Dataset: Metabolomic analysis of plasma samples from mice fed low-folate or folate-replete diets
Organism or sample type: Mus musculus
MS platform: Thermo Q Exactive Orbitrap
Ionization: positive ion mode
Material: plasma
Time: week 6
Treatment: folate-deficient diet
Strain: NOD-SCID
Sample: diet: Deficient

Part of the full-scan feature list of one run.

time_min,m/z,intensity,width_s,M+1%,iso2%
5.04,548.297,2.1e5,19,-,-
5.04,384.221,2.0e5,151,-,-
5.04,84.396,1.6e5,13,-,-
5.04,107.049,1.5e5,17,-,-
5.04,933.459,1.3e5,22,-,-
5.04,174.107,1.1e5,10,-,-
5.04,87.511,1.1e5,33,-,-
5.04,237.105,9.9e4,23,-,-
5.04,98.077,7.5e4,11,-,-
5.04,414.245,7.1e4,13,-,-
5.04,190.117,6.8e4,20,-,-
5.06,834.760,3.9e5,21,-,-
5.06,883.442,3.8e5,14,-,-
5.06,166.080,3.2e5,13,-,-
5.06,167.083,2.3e5,8,-,-
5.06,220.077,1.9e5,18,-,-
5.06,404.218,1.5e5,20,-,-
5.06,394.189,1.2e5,68,-,-
5.06,257.165,1.0e5,24,-,-
5.06,243.149,1.0e5,67,-,-
5.06,415.144,1.0e5,19,-,-
5.06,84.620,9.2e4,13,-,-
5.06,157.086,9.1e4,8,-,-
5.06,92.083,7.5e4,15,-,-
5.06,254.091,7.0e4,11,-,-
5.06,278.196,6.6e4,33,-,-
5.08,214.099,5.7e5,163,-,-
5.08,882.774,3.2e5,15,-,-
5.08,176.106,1.8e5,12,-,-
5.08,168.090,1.8e5,19,-,-
5.08,119.073,1.4e5,18,-,-
5.08,229.118,1.2e5,28,-,-
5.08,129.144,1.2e5,17,-,-
5.08,833.586,1.1e5,17,-,-
5.08,90.063,9.5e4,25,-,-
5.08,271.166,9.4e4,42,-,-
5.08,228.123,9.4e4,68,-,-
5.08,176.176,9.0e4,17,-,-
5.08,416.028,8.6e4,25,-,-
5.08,191.160,8.0e4,11,-,-
5.08,336.180,7.9e4,120,-,-
5.08,169.097,7.7e4,31,-,-
5.08,96.064,7.6e4,32,-,-
5.08,110.078,7.6e4,11,-,-
5.08,154.123,7.3e4,13,-,-
5.08,269.074,6.0e4,12,-,-
5.10,829.419,3.6e5,41,-,-
5.10,120.076,3.0e5,17,-,-
5.10,120.115,1.5e5,15,-,-
5.10,169.084,1.5e5,19,-,-
5.10,286.140,1.4e5,23,-,-
5.10,829.753,1.3e5,42,-,-
5.10,380.173,1.3e5,25,-,-
5.10,416.110,1.3e5,25,-,-
5.10,277.199,1.1e5,124,-,-
5.10,177.055,1.0e5,22,-,-
5.10,733.556,8.7e4,16,-,-
5.10,757.554,8.0e4,35,-,-
5.10,139.076,7.8e4,17,-,-
5.10,129.111,7.7e4,10,-,-
5.10,127.098,7.2e4,10,-,-
5.10,200.164,6.8e4,30,-,-
5.10,165.076,6.8e4,17,-,-
5.10,72.081,6.2e4,11,-,-
5.12,83.060,4.6e5,10,-,-
5.12,85.076,3.9e5,10,-,-
5.12,193.134,2.8e5,190,-,-
5.12,84.396,1.5e5,7,-,-
5.12,175.148,9.2e4,19,-,-
5.12,86.951,8.6e4,8,-,-
5.12,283.165,8.4e4,25,-,-
5.12,130.032,8.1e4,6,-,-
5.12,203.184,7.3e4,8,-,-
5.14,621.313,2.3e5,29,-,-
5.14,173.117,1.1e5,23,-,-
5.14,167.084,9.8e4,7,-,-
5.14,121.028,8.0e4,44,-,-
5.14,195.088,8.0e4,130,-,-
5.14,904.588,7.5e4,7,-,-
5.14,239.103,6.3e4,34,-,-
5.14,87.175,6.1e4,89,-,-
5.14,188.130,5.7e4,17,-,-
5.14,194.886,5.7e4,13,-,-
5.16,151.061,8.7e4,16,-,-
5.16,837.614,8.5e4,15,-,-
5.16,300.144,7.3e4,10,-,-
5.16,166.031,6.5e4,7,-,-
5.18,212.178,2.5e5,27,-,-
5.18,246.134,8.6e4,22,-,-
5.18,366.210,7.8e4,20,-,-
5.18,170.081,6.6e4,7,-,-
5.18,118.094,6.1e4,11,-,-
5.20,167.101,8.5e4,115,-,-
5.20,400.887,6.9e4,13,-,-
5.20,836.544,6.7e4,17,-,-
5.22,212.106,3.8e5,10,-,-
5.22,141.066,2.7e5,25,-,-
5.22,328.139,2.4e5,29,-,-
5.22,92.008,1.8e5,49,-,-
5.22,185.092,9.0e4,22,-,-
5.22,145.061,8.7e4,88,-,-
5.22,87.511,8.4e4,8,-,-
5.22,123.040,8.0e4,16,-,-
5.22,145.979,7.8e4,23,-,-
5.22,86.951,7.5e4,8,-,-
5.22,119.086,7.4e4,23,-,-
5.22,124.112,6.9e4,14,-,-
5.22,240.123,6.6e4,14,-,-
5.24,189.073,3.1e5,17,-,-
5.24,84.396,1.3e5,18,-,-
5.24,841.066,1.0e5,29,-,-
5.24,338.166,9.9e4,14,-,-
5.24,171.109,8.4e4,12,-,-
5.24,138.066,7.7e4,20,-,-
5.26,180.102,7.8e4,25,-,-
5.28,98.071,2.7e5,5,-,-
5.28,103.087,2.4e5,19,-,-
5.28,212.014,2.1e5,25,-,-
5.28,836.411,1.8e5,38,-,-
5.28,139.098,7.2e4,24,-,-
5.28,168.102,6.3e4,31,-,-
5.28,253.180,6.1e4,11,-,-
5.30,212.087,4.5e5,49,-,-
5.30,842.735,3.0e5,11,-,-
5.30,276.144,1.7e5,25,-,-
5.30,84.508,1.4e5,13,-,-
5.30,312.128,1.4e5,10,-,-
5.30,843.405,1.2e5,12,-,-
5.30,431.306,8.9e4,37,-,-
5.30,840.399,8.6e4,20,-,-
5.30,251.054,8.5e4,63,-,-
5.30,227.103,8.0e4,37,-,-
5.30,280.163,7.9e4,13,-,-
5.30,256.263,7.7e4,45,-,-
5.30,804.403,6.4e4,18,-,-
5.30,872.768,5.9e4,13,-,-
5.32,144.066,2.0e5,26,-,-
5.32,132.066,1.5e5,19,-,-
5.32,127.050,9.0e4,32,-,-
5.32,213.196,8.7e4,24,-,-
5.32,135.105,6.3e4,10,-,-
5.32,314.179,6.0e4,16,-,-
5.34,835.074,5.7e5,36,161,-
5.34,276.196,4.6e5,186,-,-
5.34,836.745,9.7e4,22,-,-
5.34,250.080,7.7e4,12,-,-
5.36,840.733,2.1e5,6,-,-
5.36,91.971,1.5e5,30,-,-
5.36,391.960,1.0e5,19,-,-
5.36,212.113,8.7e4,10,-,-
5.36,136.087,8.6e4,24,-,-
5.36,227.139,8.5e4,18,-,-
5.36,92.082,7.1e4,5,-,-
5.36,120.066,6.5e4,23,-,-
5.36,151.112,6.5e4,41,-,-
5.36,187.108,6.5e4,18,-,-
5.36,113.090,6.4e4,32,-,-
5.36,212.061,6.2e4,7,-,-
5.36,222.113,6.0e4,24,-,-
5.36,151.123,5.8e4,22,-,-
5.38,842.402,1.9e5,16,-,-
5.38,128.954,1.8e5,22,-,-
5.38,212.175,1.7e5,12,-,-
5.38,843.070,1.7e5,14,-,-
5.38,439.186,1.4e5,22,-,-
5.38,175.123,8.2e4,19,-,-
5.38,933.960,8.1e4,20,-,-
5.38,353.936,6.6e4,11,-,-
5.38,86.951,6.3e4,17,-,-
5.38,123.080,6.2e4,11,-,-
5.38,92.639,6.2e4,11,-,-
5.38,150.121,6.2e4,19,-,-
5.38,156.102,6.1e4,31,-,-
5.38,84.620,5.9e4,33,-,-
5.40,228.098,3.0e5,16,-,-
5.40,455.188,1.5e5,17,-,-
5.40,621.814,1.0e5,18,-,-
5.40,255.134,9.5e4,17,-,-
5.40,183.102,8.0e4,22,-,-
5.40,168.066,8.0e4,19,-,-
5.40,382.877,7.8e4,28,-,-
5.40,841.402,7.6e4,7,-,-
5.40,152.071,7.6e4,34,-,-
5.40,212.074,5.9e4,13,-,-
5.42,294.155,6.4e5,19,13,-
5.42,237.123,1.6e5,13,-,-
5.42,126.055,7.0e4,16,-,-
5.44,573.314,4.5e5,31,-,-
5.44,430.302,3.6e5,35,-,-
5.44,427.207,3.0e5,26,23,-
5.44,148.097,1.8e5,25,-,-
5.44,316.136,1.4e5,32,-,-
5.44,301.172,1.0e5,36,-,-
5.44,304.899,8.8e4,25,-,-
5.44,212.033,7.8e4,23,-,-
5.46,92.110,3.5e5,5,-,-
5.48,429.132,4.9e5,31,27,-
5.48,258.109,6.1e4,18,-,-
5.50,182.027,1.5e5,14,-,-
5.50,140.071,7.8e4,38,-,-
